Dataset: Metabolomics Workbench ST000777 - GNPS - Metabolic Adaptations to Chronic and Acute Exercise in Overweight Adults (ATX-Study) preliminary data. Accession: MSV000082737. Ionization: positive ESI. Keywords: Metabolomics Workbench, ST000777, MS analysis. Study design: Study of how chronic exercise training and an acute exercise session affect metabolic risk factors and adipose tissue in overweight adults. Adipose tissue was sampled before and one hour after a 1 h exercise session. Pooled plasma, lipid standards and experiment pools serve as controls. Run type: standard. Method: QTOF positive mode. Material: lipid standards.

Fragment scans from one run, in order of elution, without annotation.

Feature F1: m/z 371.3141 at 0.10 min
59.066 -> 1000
129.051 -> 59
146.914 -> 252
204.972 -> 223
311.008 -> 184

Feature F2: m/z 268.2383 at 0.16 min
73.027 -> 678
143.149 -> 1000
149.018 -> 306
152.098 -> 258
167.143 -> 270
177.046 -> 222
195.115 -> 963
207.904 -> 271
209.156 -> 665
223.110 -> 905
233.094 -> 319
251.103 -> 662
251.171 -> 563
251.182 -> 629

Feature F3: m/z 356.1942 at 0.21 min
57.073 -> 24
121.060 -> 94
165.085 -> 151
227.116 -> 1000
235.890 -> 115
283.165 -> 126
339.239 -> 79

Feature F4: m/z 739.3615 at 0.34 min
155.064 -> 943
156.066 -> 146
173.076 -> 460
186.990 -> 40
217.097 -> 429
261.120 -> 141
268.981 -> 143
389.163 -> 287
433.187 -> 1000
649.283 -> 260
739.365 -> 436

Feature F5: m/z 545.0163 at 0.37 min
135.000 -> 80
135.005 -> 256
299.009 -> 1000
381.093 -> 45
433.006 -> 287
463.007 -> 247
463.034 -> 99
545.016 -> 583

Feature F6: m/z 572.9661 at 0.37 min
104.990 -> 112
187.006 -> 50
244.958 -> 540
268.989 -> 179
269.005 -> 179
408.960 -> 294
490.956 -> 443
572.959 -> 1000

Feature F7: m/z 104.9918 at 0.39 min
59.071 -> 108
59.077 -> 31
60.083 -> 42
61.086 -> 47
64.018 -> 311
104.993 -> 1000

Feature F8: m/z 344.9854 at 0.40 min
104.993 -> 195
262.980 -> 796
266.918 -> 28
328.087 -> 62
344.985 -> 1000

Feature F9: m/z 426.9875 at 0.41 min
104.996 -> 98
262.982 -> 444
344.984 -> 1000
345.020 -> 32
426.985 -> 580

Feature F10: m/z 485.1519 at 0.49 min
362.931 -> 90
425.132 -> 58
485.151 -> 1000

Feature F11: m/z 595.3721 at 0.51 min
209.156 -> 21
209.201 -> 1000
409.164 -> 114
410.173 -> 24
414.958 -> 44
578.125 -> 20
578.141 -> 52
595.373 -> 240

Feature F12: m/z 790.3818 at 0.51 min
105.070 -> 51
121.065 -> 29
267.122 -> 77
369.172 -> 30
387.180 -> 1000
404.207 -> 573
790.381 -> 285

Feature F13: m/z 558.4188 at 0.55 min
59.055 -> 51
117.093 -> 78
143.118 -> 35
143.152 -> 48
144.116 -> 40
172.091 -> 42
175.131 -> 89
233.174 -> 105
291.208 -> 25
409.157 -> 29
410.164 -> 65
541.197 -> 34
541.402 -> 336
558.427 -> 1000

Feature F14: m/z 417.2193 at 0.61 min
88.114 -> 63
119.085 -> 134
120.090 -> 233
121.090 -> 99
234.885 -> 34
252.954 -> 71
417.220 -> 1000

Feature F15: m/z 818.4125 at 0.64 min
119.083 -> 172
135.080 -> 51
281.143 -> 137
387.169 -> 66
387.185 -> 305
404.200 -> 46
404.219 -> 67
415.215 -> 1000
415.263 -> 31
432.232 -> 626
432.247 -> 152
818.406 -> 763

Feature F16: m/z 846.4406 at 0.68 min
119.085 -> 99
135.082 -> 22
281.140 -> 51
397.192 -> 24
415.212 -> 1000
432.240 -> 535
846.445 -> 393

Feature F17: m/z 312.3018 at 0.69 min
73.033 -> 140
88.113 -> 786
103.078 -> 75
121.065 -> 190
144.060 -> 89
165.093 -> 32
183.103 -> 1000
211.145 -> 107
225.191 -> 111
239.151 -> 660
267.144 -> 423
295.141 -> 635
295.199 -> 409
312.305 -> 863

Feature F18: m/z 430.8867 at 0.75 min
88.113 -> 20
98.982 -> 215
210.951 -> 157
320.924 -> 496
430.889 -> 1000

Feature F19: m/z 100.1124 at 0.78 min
53.046 -> 26
54.992 -> 31
55.057 -> 933
55.078 -> 29
58.069 -> 54
83.088 -> 890
100.114 -> 1000

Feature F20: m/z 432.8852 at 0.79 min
98.983 -> 149
119.088 -> 893
135.080 -> 276
210.948 -> 54
320.935 -> 559
322.917 -> 336
322.933 -> 135
415.215 -> 483
416.211 -> 790
432.884 -> 1000

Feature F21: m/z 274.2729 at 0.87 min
107.049 -> 80
124.024 -> 21
135.018 -> 61
167.994 -> 1000
173.129 -> 33
212.237 -> 131
274.271 -> 538

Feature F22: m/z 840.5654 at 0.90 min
177.118 -> 43
277.212 -> 19
823.508 -> 11
823.542 -> 159
840.560 -> 1000

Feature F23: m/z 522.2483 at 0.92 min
88.116 -> 44
105.073 -> 496
119.050 -> 159
265.099 -> 130
265.112 -> 130
353.875 -> 100
385.161 -> 273
385.174 -> 104
505.206 -> 641
505.225 -> 850
522.248 -> 1000

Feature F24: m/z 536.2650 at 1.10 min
105.072 -> 169
105.084 -> 26
133.066 -> 117
147.063 -> 61
256.961 -> 365
279.127 -> 212
281.046 -> 184
414.964 -> 103
519.233 -> 1000
519.266 -> 173

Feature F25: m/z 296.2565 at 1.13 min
57.070 -> 37
121.025 -> 46
149.024 -> 1000
166.005 -> 28
184.017 -> 30
195.111 -> 23
205.086 -> 118
279.157 -> 246
279.188 -> 27
296.256 -> 104

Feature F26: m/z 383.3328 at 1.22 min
88.113 -> 164
130.934 -> 312
172.947 -> 77
172.979 -> 115
218.924 -> 302
218.948 -> 43
256.962 -> 47
271.162 -> 96
301.141 -> 203
322.973 -> 157
322.991 -> 472
383.333 -> 1000

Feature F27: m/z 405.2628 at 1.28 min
194.926 -> 90
238.917 -> 114
240.970 -> 150
241.028 -> 43
256.931 -> 29
256.964 -> 302
282.938 -> 46
282.978 -> 31
285.004 -> 39
300.952 -> 80
342.962 -> 51
344.899 -> 43
345.027 -> 60
405.264 -> 1000

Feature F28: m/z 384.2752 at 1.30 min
73.032 -> 111
88.113 -> 52
157.909 -> 47
217.970 -> 115
227.125 -> 129
255.123 -> 351
288.930 -> 76
323.994 -> 80
384.278 -> 1000

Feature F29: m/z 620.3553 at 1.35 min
88.112 -> 82
540.445 -> 12
559.964 -> 101
603.395 -> 13
603.426 -> 13
620.357 -> 1000

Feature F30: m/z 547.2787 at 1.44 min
59.066 -> 334
403.237 -> 872
426.965 -> 898
530.394 -> 1000

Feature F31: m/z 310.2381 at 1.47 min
88.112 -> 77
101.061 -> 55
117.015 -> 118
155.123 -> 68
167.072 -> 71
181.085 -> 258
237.117 -> 105
237.151 -> 105
268.124 -> 90
268.164 -> 90
293.125 -> 94
293.173 -> 351
293.190 -> 211
310.235 -> 1000

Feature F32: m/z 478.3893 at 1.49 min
88.112 -> 550
102.132 -> 14
235.936 -> 44
253.940 -> 228
266.997 -> 140
478.396 -> 1000

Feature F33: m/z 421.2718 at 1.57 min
154.935 -> 105
169.024 -> 80
198.962 -> 216
214.953 -> 123
238.922 -> 71
240.988 -> 131
254.896 -> 159
256.964 -> 301
257.001 -> 711
262.983 -> 136
298.936 -> 132
300.999 -> 133
338.966 -> 1000
361.041 -> 131

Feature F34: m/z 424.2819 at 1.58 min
98.985 -> 44
155.012 -> 452
239.152 -> 210
253.251 -> 153
259.973 -> 353
301.962 -> 61
323.003 -> 47
363.902 -> 50
363.980 -> 67
363.994 -> 50
407.235 -> 185
407.256 -> 971
407.338 -> 265
424.285 -> 1000

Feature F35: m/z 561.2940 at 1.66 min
59.063 -> 60
298.951 -> 17
336.844 -> 72
336.877 -> 72
396.810 -> 59
440.880 -> 21
440.998 -> 82
499.194 -> 88
501.094 -> 319
561.299 -> 1000

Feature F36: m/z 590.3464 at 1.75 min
88.113 -> 188
100.113 -> 10
146.983 -> 15
327.288 -> 34
473.251 -> 41
473.279 -> 66
477.065 -> 28
530.101 -> 22
530.176 -> 84
532.345 -> 147
532.373 -> 15
573.404 -> 46
590.349 -> 1000

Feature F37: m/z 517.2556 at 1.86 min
119.085 -> 360
458.305 -> 824
517.252 -> 1000

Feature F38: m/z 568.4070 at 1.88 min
184.072 -> 186
492.345 -> 65
510.355 -> 1000
568.406 -> 147

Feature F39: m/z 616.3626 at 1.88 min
100.116 -> 47
119.084 -> 33
451.229 -> 48
475.265 -> 25
517.261 -> 181
532.337 -> 13
534.332 -> 39
614.831 -> 14
616.356 -> 1000

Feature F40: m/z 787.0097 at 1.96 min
473.264 -> 192
532.339 -> 1000
533.352 -> 57
787.006 -> 287

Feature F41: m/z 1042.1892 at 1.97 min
104.107 -> 26
473.263 -> 415
474.263 -> 24
532.338 -> 1000
533.338 -> 95
1042.185 -> 225

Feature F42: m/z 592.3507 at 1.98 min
104.107 -> 114
266.064 -> 123
476.296 -> 31
476.310 -> 62
532.350 -> 207
540.332 -> 153
540.826 -> 44
592.343 -> 1000

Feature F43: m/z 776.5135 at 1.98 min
104.109 -> 131
184.077 -> 122
473.280 -> 167
510.342 -> 145
510.362 -> 564
511.360 -> 261
532.327 -> 262
532.345 -> 486
533.340 -> 370
567.194 -> 92
776.517 -> 1000

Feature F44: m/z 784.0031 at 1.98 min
104.108 -> 32
492.341 -> 18
492.362 -> 14
529.329 -> 106
784.005 -> 1000

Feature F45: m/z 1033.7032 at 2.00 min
104.115 -> 74
473.267 -> 274
510.372 -> 145
516.352 -> 122
516.366 -> 37
526.374 -> 37
532.337 -> 909
533.334 -> 56
1019.714 -> 128
1019.734 -> 26
1024.711 -> 103
1025.689 -> 275
1025.726 -> 210
1033.697 -> 1000

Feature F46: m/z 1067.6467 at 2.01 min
473.267 -> 198
510.344 -> 123
532.339 -> 1000
533.354 -> 126
1041.692 -> 528
1067.633 -> 535

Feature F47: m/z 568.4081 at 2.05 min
104.108 -> 23
184.073 -> 156
492.345 -> 66
510.356 -> 1000
568.408 -> 137

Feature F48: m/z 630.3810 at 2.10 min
100.113 -> 32
119.079 -> 9
119.088 -> 58
262.068 -> 14
397.206 -> 70
473.272 -> 9
527.206 -> 17
527.222 -> 51
531.252 -> 56
531.279 -> 171
532.348 -> 112
628.347 -> 32
630.373 -> 1000

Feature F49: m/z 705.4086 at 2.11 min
59.064 -> 21
262.080 -> 46
645.270 -> 244
645.296 -> 129
705.409 -> 1000

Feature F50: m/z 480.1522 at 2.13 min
73.047 -> 135
149.044 -> 157
207.031 -> 373
223.065 -> 785
267.009 -> 120
281.052 -> 1000
297.086 -> 51
297.098 -> 87
355.068 -> 445
371.102 -> 813
419.836 -> 56
445.127 -> 135
463.131 -> 578
480.155 -> 468

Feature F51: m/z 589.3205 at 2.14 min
59.061 -> 29
59.068 -> 156
589.328 -> 1000

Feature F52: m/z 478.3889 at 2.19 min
88.113 -> 353
478.388 -> 1000

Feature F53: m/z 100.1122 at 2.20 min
55.057 -> 900
83.088 -> 922
100.115 -> 1000

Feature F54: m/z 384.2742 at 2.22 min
73.027 -> 101
130.929 -> 45
255.124 -> 188
384.278 -> 1000

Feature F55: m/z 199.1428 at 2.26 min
57.939 -> 161
85.042 -> 156
98.966 -> 337
98.973 -> 42
157.974 -> 479
180.976 -> 342
199.143 -> 1000

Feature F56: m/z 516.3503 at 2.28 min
147.080 -> 26
277.223 -> 100
321.240 -> 38
359.195 -> 27
359.211 -> 177
471.341 -> 61
516.355 -> 1000

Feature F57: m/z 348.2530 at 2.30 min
98.983 -> 436
174.992 -> 189
176.989 -> 324
180.037 -> 36
223.111 -> 40
252.996 -> 466
255.001 -> 64
262.985 -> 65
276.894 -> 112
294.911 -> 69
331.000 -> 1000
348.258 -> 509

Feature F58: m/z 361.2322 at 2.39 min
98.978 -> 90
105.034 -> 68
128.946 -> 75
178.868 -> 66
196.913 -> 209
198.956 -> 93
238.918 -> 102
240.959 -> 77
240.988 -> 1000
243.969 -> 52
256.998 -> 106
300.928 -> 86
301.036 -> 72
361.234 -> 902

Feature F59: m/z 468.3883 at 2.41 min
88.114 -> 41
102.128 -> 44
177.112 -> 146
283.180 -> 1000
367.229 -> 84
451.353 -> 292

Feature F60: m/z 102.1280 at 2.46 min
60.047 -> 297
60.083 -> 172
74.098 -> 7
102.130 -> 1000

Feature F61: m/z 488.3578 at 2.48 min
100.117 -> 59
277.226 -> 49
359.210 -> 250
471.335 -> 191
488.355 -> 1000

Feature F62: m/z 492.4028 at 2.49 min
86.101 -> 46
102.128 -> 246
251.047 -> 254
307.111 -> 232
363.156 -> 63
363.177 -> 832
419.237 -> 305
419.255 -> 68
433.249 -> 69
433.276 -> 138
475.295 -> 1000

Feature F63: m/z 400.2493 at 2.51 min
57.074 -> 36
73.031 -> 41
88.114 -> 381
89.063 -> 171
121.062 -> 173
165.087 -> 103
256.970 -> 97
271.151 -> 921
311.985 -> 114
327.199 -> 116
327.210 -> 58
339.962 -> 163
339.978 -> 386
383.276 -> 1000

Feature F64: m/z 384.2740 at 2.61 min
57.075 -> 31
73.030 -> 65
88.109 -> 29
121.064 -> 34
165.096 -> 91
217.974 -> 45
227.132 -> 207
255.124 -> 349
279.965 -> 51
288.935 -> 112
323.936 -> 37
323.979 -> 69
323.988 -> 73
384.271 -> 1000

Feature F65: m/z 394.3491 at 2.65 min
88.115 -> 544
100.113 -> 205
127.089 -> 308
150.036 -> 167
195.126 -> 571
208.110 -> 197
229.930 -> 1000
271.965 -> 375
271.979 -> 731
273.933 -> 263
273.949 -> 226
274.943 -> 226
334.010 -> 416
377.321 -> 177

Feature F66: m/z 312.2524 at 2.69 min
57.073 -> 90
73.029 -> 78
84.083 -> 63
88.115 -> 107
89.064 -> 21
121.063 -> 163
133.084 -> 52
183.103 -> 1000
186.118 -> 62
239.147 -> 536
267.143 -> 112
295.187 -> 371
312.252 -> 362

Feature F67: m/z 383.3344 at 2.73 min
130.932 -> 165
172.978 -> 126
218.911 -> 30
218.945 -> 49
256.958 -> 53
262.900 -> 44
262.961 -> 71
271.157 -> 32
322.963 -> 187
322.977 -> 30
322.995 -> 91
339.013 -> 86
366.207 -> 42
383.330 -> 1000

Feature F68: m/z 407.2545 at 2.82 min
199.018 -> 542
214.965 -> 242
222.881 -> 82
240.922 -> 256
240.972 -> 85
256.957 -> 176
286.853 -> 279
286.916 -> 1000
286.980 -> 558
302.919 -> 765
303.067 -> 191
304.929 -> 288
312.932 -> 97
346.980 -> 614

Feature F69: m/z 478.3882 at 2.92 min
88.113 -> 480
478.389 -> 1000

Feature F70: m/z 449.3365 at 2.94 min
59.062 -> 852
214.953 -> 317
238.950 -> 334
241.249 -> 336
256.961 -> 173
266.930 -> 177
282.945 -> 1000
283.015 -> 91
388.900 -> 107
388.958 -> 320
389.019 -> 853
391.175 -> 107
430.983 -> 112

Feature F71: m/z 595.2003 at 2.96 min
59.064 -> 598
412.914 -> 176
414.947 -> 440
428.887 -> 268
456.858 -> 277
472.869 -> 470
474.866 -> 188
474.932 -> 94
490.920 -> 287
532.916 -> 200
532.945 -> 200
534.919 -> 1000

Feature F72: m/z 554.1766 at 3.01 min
207.032 -> 149
223.063 -> 281
265.015 -> 30
266.994 -> 259
281.053 -> 226
297.088 -> 72
315.091 -> 23
341.018 -> 57
355.070 -> 581
371.100 -> 1000
431.849 -> 27
519.132 -> 72
537.148 -> 123
554.177 -> 240

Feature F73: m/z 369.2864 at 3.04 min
88.111 -> 12
128.953 -> 60
155.081 -> 25
177.013 -> 18
221.001 -> 49
369.287 -> 1000

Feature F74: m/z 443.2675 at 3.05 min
88.114 -> 17
309.210 -> 474
339.000 -> 227
383.247 -> 125
408.254 -> 74
443.267 -> 1000

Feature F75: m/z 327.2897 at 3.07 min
80.974 -> 71
98.985 -> 1000
146.920 -> 32
152.062 -> 66
168.052 -> 30
174.992 -> 524
215.027 -> 131
227.084 -> 29
228.091 -> 36
229.101 -> 48
233.033 -> 92
250.999 -> 551
251.047 -> 121
327.288 -> 826

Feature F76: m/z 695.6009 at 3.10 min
350.306 -> 28
351.308 -> 1000
580.540 -> 256
695.600 -> 388

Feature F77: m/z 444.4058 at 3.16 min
100.109 -> 57
100.114 -> 206
121.067 -> 168
165.089 -> 147
233.190 -> 58
309.217 -> 201
310.211 -> 1000
315.164 -> 68
315.175 -> 404
315.190 -> 68
384.244 -> 112
384.263 -> 75
427.306 -> 751

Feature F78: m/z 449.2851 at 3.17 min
104.998 -> 45
367.279 -> 688
389.284 -> 173
449.288 -> 1000

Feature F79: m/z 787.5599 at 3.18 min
309.210 -> 212
367.282 -> 26
383.244 -> 71
401.253 -> 29
441.853 -> 21
443.264 -> 1000
475.294 -> 27
635.484 -> 76
653.493 -> 50
727.538 -> 269
787.557 -> 934

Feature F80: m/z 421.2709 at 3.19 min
113.001 -> 264
169.027 -> 929
257.003 -> 36
262.983 -> 183
421.270 -> 1000

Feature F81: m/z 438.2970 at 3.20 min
113.001 -> 102
169.026 -> 526
421.272 -> 1000
438.296 -> 312

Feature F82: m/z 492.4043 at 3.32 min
86.095 -> 20
100.115 -> 22
102.128 -> 1000
163.013 -> 44
251.045 -> 62
269.162 -> 43
307.104 -> 183
363.167 -> 41
363.182 -> 21
433.270 -> 59
475.291 -> 261
475.321 -> 28
475.330 -> 43
492.403 -> 644

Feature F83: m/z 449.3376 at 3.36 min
59.062 -> 207
268.873 -> 11
284.965 -> 11
285.983 -> 11
343.005 -> 8
350.344 -> 8
388.977 -> 17
389.041 -> 30
431.080 -> 36
449.338 -> 1000

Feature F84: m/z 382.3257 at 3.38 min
88.116 -> 212
149.063 -> 276
217.927 -> 666
217.942 -> 1000

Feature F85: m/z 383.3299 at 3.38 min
112.919 -> 16
121.060 -> 72
130.930 -> 156
139.086 -> 54
172.979 -> 100
198.963 -> 21
200.938 -> 115
218.947 -> 150
234.986 -> 93
296.155 -> 26
322.986 -> 672
323.221 -> 164
339.007 -> 233
383.330 -> 1000

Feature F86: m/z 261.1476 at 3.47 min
98.976 -> 1000
99.981 -> 389
100.112 -> 97
101.008 -> 130
156.975 -> 122
158.990 -> 41
159.029 -> 41
160.038 -> 205
200.945 -> 46
201.005 -> 46
201.059 -> 736
244.125 -> 203

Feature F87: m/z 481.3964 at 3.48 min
88.114 -> 439
89.116 -> 186
198.954 -> 104
257.002 -> 533
327.292 -> 45
338.995 -> 136
361.016 -> 187
421.222 -> 101
481.400 -> 1000

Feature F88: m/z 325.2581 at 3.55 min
88.114 -> 521
146.937 -> 92
179.083 -> 135
208.180 -> 109
220.973 -> 956
223.104 -> 263
238.155 -> 78
242.192 -> 235
264.962 -> 82
265.040 -> 164
266.109 -> 164
280.102 -> 127
282.175 -> 127
325.260 -> 1000

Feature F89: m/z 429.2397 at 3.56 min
73.051 -> 24
88.110 -> 16
101.116 -> 23
209.122 -> 8
246.905 -> 35
271.151 -> 37
306.906 -> 29
341.018 -> 228
368.883 -> 43
368.914 -> 11
368.981 -> 43
384.912 -> 44
384.931 -> 22
429.238 -> 1000

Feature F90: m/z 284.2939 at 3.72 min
73.031 -> 234
84.082 -> 63
88.115 -> 217
89.062 -> 279
102.968 -> 109
133.089 -> 74
177.111 -> 137
201.158 -> 49
205.118 -> 74
224.054 -> 77
224.085 -> 51
224.116 -> 77
239.152 -> 1000
267.143 -> 903

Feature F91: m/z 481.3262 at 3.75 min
88.110 -> 119
88.118 -> 25
113.004 -> 113
257.006 -> 384
260.902 -> 86
298.937 -> 161
327.289 -> 1000
420.968 -> 738
421.265 -> 109
463.299 -> 115
481.328 -> 614
